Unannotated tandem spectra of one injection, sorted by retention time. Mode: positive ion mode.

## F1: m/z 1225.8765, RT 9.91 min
<pre>
309.287:1.000;
310.291:0.205;
283.271:0.059;
133.090:0.058;
1225.878:0.052;
177.118:0.032;
311.295:0.032;
353.314:0.031;
89.062:0.024;
265.260:0.023;
1223.900:0.021;
1223.398:0.021;
335.303:0.018;
657.474:0.015;
441.369:0.015;
1222.898:0.015;
613.442:0.015;
1224.357:0.015;
745.523:0.013;
291.277:0.013;
701.494:0.013;
789.552:0.012;
833.580:0.011;
284.274:0.010
</pre>

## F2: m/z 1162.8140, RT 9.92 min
<pre>
309.287:1.000;
310.291:0.229;
1162.815:0.160;
283.271:0.149;
1159.835:0.079;
1159.329:0.067;
1160.337:0.053;
133.090:0.050;
1160.829:0.042;
311.294:0.042;
265.260:0.036;
284.274:0.029;
353.314:0.026;
657.472:0.023;
89.062:0.022;
745.524:0.022;
177.117:0.021;
701.500:0.021;
613.445:0.020;
569.417:0.019;
789.553:0.018;
307.272:0.018;
525.390:0.016;
1158.818:0.016;
525.300:0.015;
335.303:0.015;
441.368:0.013;
1126.786:0.013;
569.327:0.012;
833.578:0.012;
481.274:0.011;
1127.294:0.011;
291.276:0.011;
437.246:0.010;
702.502:0.010;
135.121:0.010
</pre>

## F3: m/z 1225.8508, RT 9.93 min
<pre>
309.280:1.000;
310.284:0.214;
133.087:0.066;
283.264:0.060;
1225.848:0.045;
177.114:0.034;
311.288:0.032;
353.307:0.031;
89.060:0.027;
265.255:0.025;
1223.366:0.020;
1223.868:0.019;
335.294:0.017;
1224.335:0.017;
441.358:0.016;
291.269:0.015;
657.454:0.015;
1222.867:0.014;
701.480:0.013;
613.427:0.013;
569.403:0.012;
789.537:0.012;
745.507:0.011;
273.258:0.010;
307.265:0.010
</pre>

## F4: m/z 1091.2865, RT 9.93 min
<pre>
309.280:1.000;
310.284:0.210;
283.265:0.195;
307.265:0.063;
133.087:0.061;
284.268:0.045;
265.255:0.036;
311.289:0.035;
89.060:0.027;
177.114:0.026;
353.306:0.024;
1089.763:0.018;
745.507:0.014;
569.404:0.014;
1089.251:0.013;
613.428:0.013;
525.378:0.012;
525.288:0.012;
308.270:0.012;
95.087:0.011;
221.140:0.011;
287.150:0.011;
701.484:0.011;
441.362:0.011;
335.294:0.011;
789.530:0.011;
657.458:0.011;
247.244:0.010
</pre>

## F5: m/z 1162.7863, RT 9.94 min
<pre>
309.280:1.000;
310.284:0.229;
1162.791:0.169;
283.265:0.147;
1159.809:0.081;
1159.307:0.062;
133.087:0.051;
1160.308:0.050;
1160.807:0.043;
265.255:0.033;
311.288:0.033;
353.307:0.025;
745.509:0.024;
177.113:0.024;
284.268:0.023;
613.430:0.022;
569.404:0.022;
89.060:0.022;
657.457:0.021;
789.536:0.019;
701.481:0.019;
307.264:0.018;
525.289:0.016;
525.378:0.014;
335.296:0.014;
569.314:0.014;
1127.271:0.013;
481.262:0.012;
441.359:0.012;
1158.791:0.012;
833.559:0.012;
437.236:0.011;
291.271:0.010
</pre>

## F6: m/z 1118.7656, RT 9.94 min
<pre>
309.280:1.000;
310.284:0.226;
283.265:0.224;
1118.764:0.133;
1115.781:0.061;
1115.282:0.054;
133.087:0.053;
1117.256:0.048;
1116.766:0.042;
1116.284:0.041;
311.290:0.035;
284.268:0.034;
265.255:0.032;
307.264:0.032;
89.060:0.026;
353.308:0.022;
177.113:0.022;
657.457:0.017;
1114.764:0.016;
613.428:0.016;
701.482:0.015;
525.376:0.015;
745.509:0.014;
789.535:0.014;
569.402:0.013;
335.297:0.011;
95.086:0.011;
291.271:0.010;
833.561:0.010
</pre>

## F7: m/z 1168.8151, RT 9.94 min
<pre>
309.280:1.000;
283.265:0.476;
310.284:0.222;
284.269:0.089;
133.087:0.071;
1168.815:0.052;
177.113:0.044;
311.289:0.034;
353.306:0.034;
89.060:0.033;
1140.282:0.029;
1166.334:0.026;
1139.777:0.026;
265.255:0.022;
1166.839:0.022;
569.314:0.021;
307.264:0.020;
1165.836:0.019;
1140.771:0.019;
441.360:0.017;
569.404:0.016;
613.429:0.014;
285.269:0.013;
291.271:0.012;
335.297:0.012;
481.264:0.011;
525.288:0.011;
87.045:0.011;
175.100:0.011;
221.141:0.011;
745.506:0.010;
657.463:0.010;
155.070:0.010
</pre>

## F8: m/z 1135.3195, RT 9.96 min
<pre>
309.281:1.000;
310.284:0.217;
283.266:0.104;
133.087:0.055;
265.254:0.039;
311.289:0.034;
307.265:0.033;
177.114:0.029;
353.308:0.028;
284.269:0.023;
89.060:0.018;
1135.321:0.014;
569.405:0.014;
441.359:0.014;
613.429:0.013;
701.483:0.012;
789.533:0.012;
1105.259:0.012;
657.457:0.012;
745.507:0.012;
247.244:0.011;
525.379:0.010
</pre>

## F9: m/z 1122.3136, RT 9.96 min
<pre>
309.281:1.000;
283.265:0.462;
1118.766:0.222;
310.285:0.199;
1118.265:0.147;
1119.270:0.108;
284.268:0.083;
133.087:0.080;
1119.769:0.043;
177.114:0.037;
89.060:0.036;
311.290:0.033;
307.266:0.029;
265.256:0.029;
353.307:0.026;
1117.767:0.021;
1120.269:0.018;
1122.309:0.016;
613.430:0.015;
745.510:0.015;
701.483:0.013;
281.249:0.013;
657.459:0.013;
525.289:0.012;
569.404:0.012;
441.356:0.012;
291.271:0.011;
419.232:0.011;
87.045:0.011;
331.175:0.011;
569.320:0.011;
481.264:0.011;
285.271:0.010;
221.140:0.010
</pre>

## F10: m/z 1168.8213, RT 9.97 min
<pre>
309.281:1.000;
283.265:0.459;
310.284:0.212;
133.087:0.080;
284.268:0.079;
1168.815:0.048;
177.113:0.048;
311.291:0.038;
89.060:0.034;
1140.276:0.032;
1139.776:0.031;
353.309:0.027;
265.254:0.026;
307.265:0.020;
441.361:0.019;
1166.331:0.019;
1140.777:0.017;
335.296:0.017;
613.431:0.017;
1166.835:0.017;
569.408:0.016;
1165.831:0.015;
613.343:0.014;
569.312:0.014;
657.453:0.014;
701.485:0.013;
285.272:0.013;
291.270:0.013;
525.292:0.012;
281.251:0.011;
745.512:0.011;
221.141:0.011
</pre>

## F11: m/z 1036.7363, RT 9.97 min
<pre>
309.281:1.000;
283.265:0.459;
310.284:0.198;
284.269:0.087;
133.087:0.065;
307.265:0.064;
281.249:0.061;
311.291:0.045;
265.256:0.041;
89.060:0.035;
1036.740:0.026;
177.114:0.025;
1035.221:0.021;
135.116:0.018;
525.377:0.015;
481.264:0.015;
353.307:0.015;
331.177:0.015;
657.458:0.014;
287.151:0.014;
149.135:0.014;
335.295:0.013;
525.291:0.013;
109.101:0.013;
308.270:0.013;
569.405:0.012;
1034.253:0.012;
745.510:0.012;
613.436:0.012;
481.350:0.012;
393.213:0.011;
291.270:0.011;
137.061:0.011;
95.086:0.011;
1034.769:0.011;
87.045:0.010
</pre>

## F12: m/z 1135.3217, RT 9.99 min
<pre>
309.282:1.000;
310.285:0.214;
283.266:0.103;
133.087:0.053;
307.266:0.034;
265.255:0.031;
311.290:0.028;
177.114:0.028;
353.307:0.026;
89.060:0.025;
284.269:0.019;
613.433:0.017;
1135.320:0.015;
441.361:0.015;
657.455:0.014;
701.484:0.013;
745.512:0.012;
569.406:0.012;
1133.792:0.012;
335.296:0.011;
291.271:0.011;
789.539:0.010;
1133.294:0.010;
525.379:0.010
</pre>

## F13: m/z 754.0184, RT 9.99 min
<pre>
87.045:1.000;
309.281:0.406;
203.131:0.263;
175.134:0.182;
117.093:0.156;
283.266:0.117;
310.283:0.105;
261.170:0.096;
88.047:0.093;
265.255:0.089;
184.072:0.088;
145.089:0.082;
417.246:0.080;
475.288:0.078;
319.214:0.070;
200.123:0.070;
157.124:0.055;
399.240:0.055;
233.180:0.054;
649.418:0.054;
291.225:0.052;
751.496:0.052;
133.089:0.046;
457.276:0.043;
341.202:0.042;
752.032:0.041;
284.263:0.040;
262.181:0.039
</pre>

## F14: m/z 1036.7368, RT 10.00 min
<pre>
309.282:1.000;
283.266:0.444;
310.285:0.205;
284.269:0.094;
133.087:0.065;
307.266:0.064;
281.249:0.051;
311.293:0.047;
265.254:0.041;
177.113:0.031;
1036.734:0.029;
89.060:0.022;
1035.225:0.021;
95.086:0.018;
353.307:0.016;
135.118:0.016;
1034.259:0.016;
308.269:0.015;
657.451:0.014;
87.046:0.014;
243.125:0.014;
481.264:0.014;
701.479:0.014;
239.240:0.013;
613.430:0.013;
419.229:0.013;
335.298:0.013;
247.246:0.013;
569.408:0.013;
525.375:0.013;
331.177:0.012;
525.289:0.012;
121.101:0.011;
221.141:0.011;
287.151:0.010;
282.253:0.010
</pre>

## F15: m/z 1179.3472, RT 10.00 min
<pre>
309.282:1.000;
310.285:0.203;
283.266:0.131;
133.087:0.065;
177.114:0.032;
353.309:0.032;
265.255:0.032;
284.270:0.032;
311.289:0.031;
89.061:0.026;
307.266:0.022;
1179.349:0.018;
613.432:0.017;
745.511:0.017;
335.297:0.015;
657.460:0.015;
569.317:0.015;
441.362:0.014;
569.404:0.014;
701.483:0.013;
789.533:0.012;
291.271:0.012;
1177.822:0.012;
525.290:0.011;
525.379:0.011;
833.562:0.010
</pre>

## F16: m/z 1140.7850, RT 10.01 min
<pre>
309.281:1.000;
310.285:0.219;
1140.777:0.160;
283.265:0.155;
1137.797:0.082;
1137.294:0.060;
1138.299:0.049;
1138.784:0.043;
133.087:0.040;
265.255:0.037;
1139.276:0.035;
311.289:0.032;
284.269:0.029;
307.264:0.026;
353.307:0.024;
569.406:0.022;
613.431:0.022;
89.061:0.021;
177.113:0.020;
657.456:0.019;
745.509:0.018;
701.483:0.017;
789.536:0.016;
525.377:0.014;
1136.776:0.014;
481.263:0.013;
569.316:0.013;
247.244:0.012;
291.271:0.011;
441.358:0.011;
135.118:0.011;
1105.252:0.011;
833.560:0.011;
1104.750:0.010
</pre>

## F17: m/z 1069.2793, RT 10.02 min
<pre>
309.281:1.000;
283.265:0.237;
310.284:0.225;
133.087:0.068;
307.266:0.062;
284.269:0.056;
265.255:0.042;
311.291:0.033;
177.114:0.027;
89.060:0.025;
353.307:0.018;
1067.755:0.018;
1067.249:0.017;
613.428:0.014;
308.267:0.014;
247.245:0.013;
335.297:0.013;
525.380:0.013;
657.457:0.012;
569.405:0.012;
1069.275:0.012;
525.288:0.011;
95.087:0.011;
109.102:0.011;
1038.716:0.011;
135.118:0.011;
291.270:0.011;
281.249:0.011;
701.480:0.011;
1039.217:0.011
</pre>

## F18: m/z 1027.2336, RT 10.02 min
<pre>
309.281:1.000;
310.284:0.207;
283.265:0.178;
307.265:0.106;
265.254:0.062;
133.087:0.057;
1025.707:0.052;
284.269:0.049;
311.290:0.039;
89.059:0.025;
177.113:0.025;
353.309:0.022;
308.268:0.022;
281.248:0.022;
1025.204:0.021;
1024.702:0.017;
1023.734:0.017;
135.117:0.017;
657.461:0.015;
95.085:0.015;
121.102:0.015;
613.432:0.015;
247.242:0.013;
335.297:0.012;
149.135:0.012;
109.102:0.012;
525.375:0.012;
331.176:0.011;
995.191:0.011;
481.265:0.011;
1024.229:0.010
</pre>

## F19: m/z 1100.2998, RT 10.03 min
<pre>
309.281:1.000;
283.265:0.477;
310.284:0.216;
1096.751:0.159;
1096.253:0.134;
284.269:0.094;
133.087:0.074;
1097.252:0.070;
311.290:0.036;
307.265:0.035;
177.114:0.033;
89.060:0.032;
265.254:0.030;
1097.753:0.026;
353.305:0.023;
1095.751:0.019;
281.248:0.017;
657.459:0.014;
239.242:0.014;
1100.297:0.013;
109.102:0.013;
613.429:0.013;
331.178:0.012;
441.360:0.012;
1098.255:0.012;
745.505:0.011;
291.273:0.011;
569.406:0.011;
525.379:0.010;
437.235:0.010;
335.295:0.010
</pre>

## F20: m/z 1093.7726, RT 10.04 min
<pre>
309.281:1.000;
310.284:0.213;
283.266:0.159;
1092.252:0.058;
133.087:0.052;
307.265:0.051;
1091.749:0.043;
284.269:0.038;
265.254:0.031;
1093.768:0.031;
177.113:0.030;
311.290:0.030;
353.307:0.026;
89.060:0.023;
95.086:0.013;
569.405:0.013;
1090.776:0.013;
525.293:0.013;
308.269:0.013;
1091.292:0.013;
613.431:0.013;
525.379:0.012;
135.117:0.012;
335.295:0.012;
657.459:0.011;
247.245:0.011;
287.152:0.010;
331.175:0.010
</pre>

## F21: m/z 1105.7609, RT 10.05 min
<pre>
309.281:1.000;
283.265:0.424;
310.285:0.242;
1105.759:0.176;
284.269:0.092;
1102.778:0.070;
1102.278:0.053;
133.087:0.050;
1103.277:0.049;
1103.760:0.046;
1104.250:0.046;
265.255:0.037;
311.291:0.035;
177.114:0.028;
89.060:0.028;
307.266:0.025;
353.307:0.020;
569.404:0.017;
745.510:0.016;
657.458:0.016;
613.432:0.016;
701.487:0.015;
281.250:0.014;
525.378:0.014;
481.264:0.013;
789.534:0.013;
1074.242:0.013;
285.272:0.012;
437.238:0.012;
569.318:0.012;
525.290:0.012;
239.239:0.011;
95.085:0.010;
1073.736:0.010;
247.244:0.010
</pre>

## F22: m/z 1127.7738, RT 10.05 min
<pre>
309.281:1.000;
283.265:0.383;
310.284:0.210;
1127.773:0.172;
284.268:0.077;
1124.791:0.074;
133.087:0.060;
1124.290:0.052;
1125.292:0.047;
1125.785:0.041;
1126.265:0.034;
311.289:0.034;
265.256:0.028;
353.307:0.026;
177.114:0.023;
89.060:0.021;
307.265:0.020;
569.407:0.019;
613.431:0.019;
701.482:0.016;
525.291:0.016;
657.453:0.016;
789.538:0.013;
745.509:0.013;
1095.744:0.013;
1096.251:0.012;
95.086:0.012;
481.262:0.012;
239.240:0.011;
291.268:0.011;
285.272:0.011;
569.315:0.010
</pre>

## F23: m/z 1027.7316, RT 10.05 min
<pre>
309.281:1.000;
310.285:0.215;
283.266:0.157;
307.265:0.098;
1025.708:0.062;
1026.213:0.058;
133.086:0.057;
265.255:0.055;
311.291:0.040;
284.269:0.032;
1027.733:0.028;
308.270:0.024;
177.115:0.024;
89.059:0.021;
1024.710:0.019;
281.248:0.019;
1025.211:0.019;
353.306:0.018;
287.149:0.017;
121.102:0.015;
525.378:0.014;
441.361:0.013;
109.103:0.013;
335.296:0.013;
266.255:0.012;
247.245:0.012;
569.405:0.012;
481.356:0.011;
149.132:0.011;
95.086:0.010;
135.116:0.010;
789.530:0.010;
375.206:0.010
</pre>

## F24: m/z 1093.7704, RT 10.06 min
<pre>
309.280:1.000;
310.284:0.205;
283.265:0.165;
133.087:0.060;
1092.251:0.056;
307.265:0.055;
1091.749:0.039;
265.255:0.036;
284.267:0.034;
311.289:0.032;
1093.766:0.031;
177.113:0.030;
89.060:0.025;
353.307:0.022;
1091.284:0.015;
657.455:0.015;
613.431:0.014;
569.405:0.014;
1090.789:0.013;
441.359:0.012;
291.269:0.012;
745.505:0.012;
135.118:0.012;
308.268:0.012;
335.296:0.011;
525.287:0.011;
1090.266:0.011;
525.375:0.011;
95.086:0.011;
701.480:0.011;
789.535:0.011;
109.102:0.011
</pre>

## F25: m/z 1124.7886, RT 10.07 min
<pre>
309.280:1.000;
283.265:0.450;
310.284:0.201;
284.269:0.087;
133.087:0.069;
1124.787:0.053;
177.114:0.037;
311.290:0.034;
265.254:0.033;
89.060:0.030;
353.305:0.027;
307.264:0.025;
1122.312:0.020;
1121.810:0.015;
1122.811:0.015;
613.432:0.014;
441.359:0.014;
291.272:0.013;
569.404:0.013;
525.288:0.013;
1123.283:0.012;
745.510:0.012;
335.297:0.012;
701.482:0.011;
87.044:0.011;
375.203:0.011;
569.314:0.011;
657.454:0.011;
481.263:0.011;
247.243:0.010;
331.177:0.010;
239.239:0.010;
175.098:0.010
</pre>

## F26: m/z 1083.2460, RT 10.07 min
<pre>
309.280:1.000;
283.264:0.488;
1083.243:0.250;
310.284:0.241;
284.268:0.104;
1080.764:0.067;
1081.741:0.065;
133.087:0.064;
1080.266:0.054;
1081.262:0.051;
307.265:0.048;
311.290:0.041;
265.255:0.040;
177.114:0.034;
89.060:0.027;
281.250:0.027;
353.307:0.022;
701.485:0.019;
1079.745:0.018;
657.457:0.016;
569.405:0.016;
525.288:0.016;
239.240:0.015;
481.263:0.015;
1051.719:0.015;
1052.227:0.014;
613.428:0.014;
95.087:0.014;
789.531:0.013;
525.373:0.013;
285.273:0.013;
569.312:0.012;
745.508:0.012;
135.119:0.011;
331.176:0.011;
481.350:0.011
</pre>

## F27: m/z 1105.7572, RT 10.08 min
<pre>
309.281:1.000;
283.265:0.423;
310.284:0.230;
1105.755:0.162;
284.268:0.087;
1102.778:0.078;
133.087:0.058;
1103.277:0.052;
1102.276:0.045;
1104.247:0.045;
311.289:0.039;
1103.752:0.039;
265.254:0.037;
307.264:0.031;
177.113:0.030;
89.060:0.024;
353.309:0.022;
569.403:0.018;
745.512:0.018;
1073.737:0.016;
613.429:0.015;
701.481:0.015;
481.261:0.015;
789.541:0.015;
657.454:0.013;
109.102:0.013;
335.297:0.013;
525.289:0.012;
525.379:0.012;
247.242:0.012;
285.272:0.012;
239.239:0.012;
281.250:0.011;
1074.737:0.011;
135.117:0.011;
437.240:0.011
</pre>

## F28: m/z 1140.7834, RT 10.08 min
<pre>
309.281:1.000;
310.284:0.232;
1140.778:0.169;
283.265:0.153;
1137.797:0.080;
1137.296:0.064;
1138.300:0.057;
133.087:0.048;
1138.782:0.046;
1139.274:0.042;
265.254:0.041;
311.289:0.039;
284.269:0.030;
177.114:0.025;
353.307:0.024;
307.265:0.023;
89.060:0.021;
569.406:0.021;
613.430:0.021;
525.378:0.019;
657.456:0.018;
789.534:0.018;
701.480:0.018;
1136.783:0.016;
745.506:0.016;
481.262:0.012;
569.315:0.012;
335.297:0.012;
525.288:0.011;
437.239:0.011;
135.117:0.011;
247.243:0.011;
1105.251:0.010;
833.556:0.010;
393.212:0.010
</pre>

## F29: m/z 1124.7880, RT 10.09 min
<pre>
309.280:1.000;
283.264:0.456;
310.283:0.198;
133.087:0.078;
284.267:0.078;
1124.786:0.049;
89.060:0.036;
311.290:0.034;
177.113:0.032;
265.254:0.032;
353.307:0.025;
307.264:0.025;
1122.309:0.018;
569.403:0.017;
525.288:0.016;
1121.807:0.014;
613.432:0.013;
291.270:0.013;
745.510:0.013;
335.293:0.013;
1122.807:0.012;
657.455:0.012;
701.481:0.012;
1096.245:0.012;
87.044:0.012;
525.378:0.011;
331.175:0.011;
95.085:0.011;
789.534:0.011;
287.149:0.010;
135.117:0.010;
281.249:0.010;
285.271:0.010
</pre>

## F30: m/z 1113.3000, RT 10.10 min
<pre>
309.280:1.000;
310.283:0.203;
283.265:0.136;
133.086:0.056;
307.264:0.036;
265.253:0.034;
284.267:0.032;
311.288:0.031;
353.306:0.025;
177.113:0.022;
89.059:0.021;
1111.780:0.014;
1113.302:0.014;
441.357:0.014;
613.429:0.013;
657.454:0.013;
569.400:0.012;
701.482:0.012;
335.295:0.012;
789.532:0.011;
745.505:0.011;
291.269:0.011;
95.086:0.010;
308.268:0.010
</pre>

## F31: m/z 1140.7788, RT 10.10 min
<pre>
309.280:1.000;
310.283:0.228;
1140.775:0.163;
283.264:0.147;
1137.794:0.077;
1137.291:0.062;
1138.296:0.057;
1138.783:0.046;
133.086:0.045;
1139.271:0.044;
265.254:0.039;
311.289:0.035;
284.267:0.025;
177.113:0.024;
89.060:0.023;
745.506:0.022;
353.306:0.021;
569.403:0.021;
657.454:0.020;
307.264:0.020;
613.427:0.018;
1136.777:0.017;
701.480:0.017;
525.377:0.016;
789.531:0.015;
335.295:0.013;
833.556:0.012;
135.118:0.012;
291.269:0.012;
481.350:0.011;
1105.256:0.011;
481.263:0.011;
525.289:0.011;
95.086:0.010;
569.318:0.010
</pre>

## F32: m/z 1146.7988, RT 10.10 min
<pre>
309.280:1.000;
283.264:0.448;
310.283:0.222;
284.268:0.083;
133.087:0.076;
1146.803:0.052;
177.113:0.036;
89.060:0.033;
311.287:0.029;
353.305:0.025;
265.254:0.022;
307.264:0.021;
613.433:0.017;
657.453:0.017;
441.358:0.017;
481.262:0.017;
1117.759:0.016;
701.485:0.015;
1144.321:0.015;
1144.816:0.015;
335.297:0.015;
525.288:0.015;
569.402:0.014;
1145.294:0.014;
745.506:0.014;
1118.259:0.014;
569.315:0.013;
291.270:0.012;
1118.769:0.012;
525.379:0.012;
285.271:0.012;
221.141:0.012;
1143.818:0.011;
789.540:0.011;
613.344:0.010;
419.228:0.010
</pre>

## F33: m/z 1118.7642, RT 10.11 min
<pre>
309.280:1.000;
310.283:0.228;
283.265:0.197;
1118.763:0.136;
1115.782:0.069;
1115.279:0.055;
1116.282:0.049;
1117.255:0.047;
133.086:0.046;
1116.764:0.044;
284.268:0.036;
265.254:0.034;
311.288:0.031;
177.113:0.026;
353.305:0.024;
307.264:0.023;
89.059:0.023;
1114.763:0.021;
701.480:0.019;
569.400:0.019;
657.454:0.018;
613.429:0.018;
789.533:0.015;
745.506:0.015;
135.117:0.015;
291.269:0.012;
335.295:0.012;
525.289:0.012;
247.243:0.011;
525.374:0.011;
441.359:0.010;
481.263:0.010
</pre>

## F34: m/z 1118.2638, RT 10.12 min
<pre>
309.281:1.000;
310.284:0.235;
1118.264:0.203;
283.265:0.177;
1115.782:0.062;
1115.281:0.057;
133.087:0.048;
1116.284:0.046;
1116.763:0.045;
311.288:0.040;
284.268:0.036;
265.254:0.033;
307.265:0.031;
1114.765:0.031;
177.113:0.026;
1114.267:0.023;
353.307:0.021;
89.060:0.021;
569.402:0.018;
613.431:0.017;
657.455:0.017;
525.378:0.016;
745.509:0.014;
789.534:0.014;
701.481:0.012;
247.244:0.012;
335.295:0.011;
481.265:0.011;
441.359:0.010
</pre>

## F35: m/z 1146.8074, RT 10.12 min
<pre>
309.281:1.000;
283.265:0.429;
310.284:0.203;
284.269:0.082;
133.087:0.074;
1146.803:0.056;
177.114:0.040;
311.289:0.032;
89.060:0.031;
265.254:0.030;
353.308:0.029;
307.265:0.021;
1118.263:0.020;
1144.328:0.020;
613.430:0.018;
335.297:0.018;
569.402:0.016;
1117.760:0.015;
525.289:0.015;
657.456:0.014;
745.508:0.013;
441.359:0.013;
569.320:0.013;
1144.789:0.013;
1143.825:0.013;
701.479:0.012;
481.262:0.012;
291.272:0.012;
1118.768:0.011;
789.531:0.011;
437.236:0.010;
1145.298:0.010;
285.271:0.010
</pre>

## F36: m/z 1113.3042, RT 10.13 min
<pre>
309.281:1.000;
310.284:0.206;
283.265:0.144;
133.087:0.053;
307.265:0.039;
265.254:0.038;
284.268:0.031;
311.289:0.029;
177.113:0.026;
353.307:0.026;
89.060:0.022;
1111.783:0.016;
657.456:0.014;
1113.301:0.012;
1111.274:0.012;
701.485:0.012;
789.537:0.011;
525.378:0.011;
247.244:0.011;
613.430:0.011;
441.360:0.011;
745.510:0.011;
335.297:0.011;
569.401:0.010;
291.269:0.010
</pre>

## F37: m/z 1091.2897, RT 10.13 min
<pre>
309.280:1.000;
283.265:0.225;
310.284:0.217;
133.087:0.060;
307.265:0.059;
284.269:0.045;
265.254:0.042;
311.290:0.031;
89.060:0.029;
353.307:0.028;
177.114:0.023;
1089.762:0.017;
1089.265:0.015;
657.460:0.014;
525.379:0.014;
335.295:0.014;
569.404:0.014;
701.486:0.014;
613.428:0.013;
745.509:0.012;
1091.275:0.012;
247.243:0.012;
525.290:0.012;
135.117:0.012;
441.360:0.011;
481.264:0.011;
291.271:0.011;
375.203:0.011;
308.269:0.011
</pre>

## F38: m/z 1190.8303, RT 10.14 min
<pre>
309.281:1.000;
283.265:0.449;
310.284:0.191;
284.269:0.079;
133.087:0.074;
1190.830:0.071;
177.112:0.038;
89.060:0.034;
311.289:0.028;
1162.288:0.026;
353.307:0.025;
1188.353:0.024;
265.254:0.020;
1188.854:0.020;
1161.785:0.018;
657.459:0.018;
335.296:0.017;
613.431:0.016;
1162.789:0.016;
1187.851:0.016;
441.361:0.015;
701.483:0.014;
291.270:0.013;
745.508:0.013;
285.270:0.012;
613.343:0.011;
307.263:0.011;
569.404:0.011;
175.098:0.010
</pre>

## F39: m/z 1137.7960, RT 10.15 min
<pre>
309.279:1.000;
310.283:0.204;
283.264:0.090;
133.086:0.057;
1137.791:0.052;
265.253:0.034;
1136.273:0.032;
311.287:0.029;
307.263:0.029;
89.060:0.026;
177.113:0.026;
353.306:0.026;
1135.772:0.021;
1135.310:0.017;
335.294:0.016;
284.267:0.015;
569.403:0.014;
657.451:0.014;
613.427:0.014;
1134.809:0.013;
441.357:0.012;
701.476:0.011;
291.269:0.011;
789.533:0.011;
745.507:0.011;
525.376:0.011;
247.243:0.010
</pre>

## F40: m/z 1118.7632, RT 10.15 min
<pre>
309.279:1.000;
310.283:0.217;
283.264:0.189;
1118.761:0.149;
1115.777:0.070;
1115.274:0.056;
133.086:0.053;
1117.252:0.052;
1116.279:0.047;
1116.767:0.046;
265.253:0.033;
311.288:0.032;
284.268:0.029;
307.263:0.026;
353.306:0.022;
177.113:0.020;
89.060:0.020;
1114.760:0.020;
569.402:0.020;
613.429:0.018;
701.479:0.018;
745.504:0.017;
657.453:0.017;
525.376:0.016;
525.287:0.014;
789.531:0.013;
291.268:0.012;
335.295:0.011;
833.554:0.011;
441.357:0.011;
247.243:0.011;
569.310:0.011;
481.350:0.010
</pre>

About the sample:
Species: Leptospira
MS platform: maXis
Sample: extract: 20 mL culture volume extracted; method: C18 RP-UHPLC, maXis Impact, positive mode; medium: minimal medium (MM)
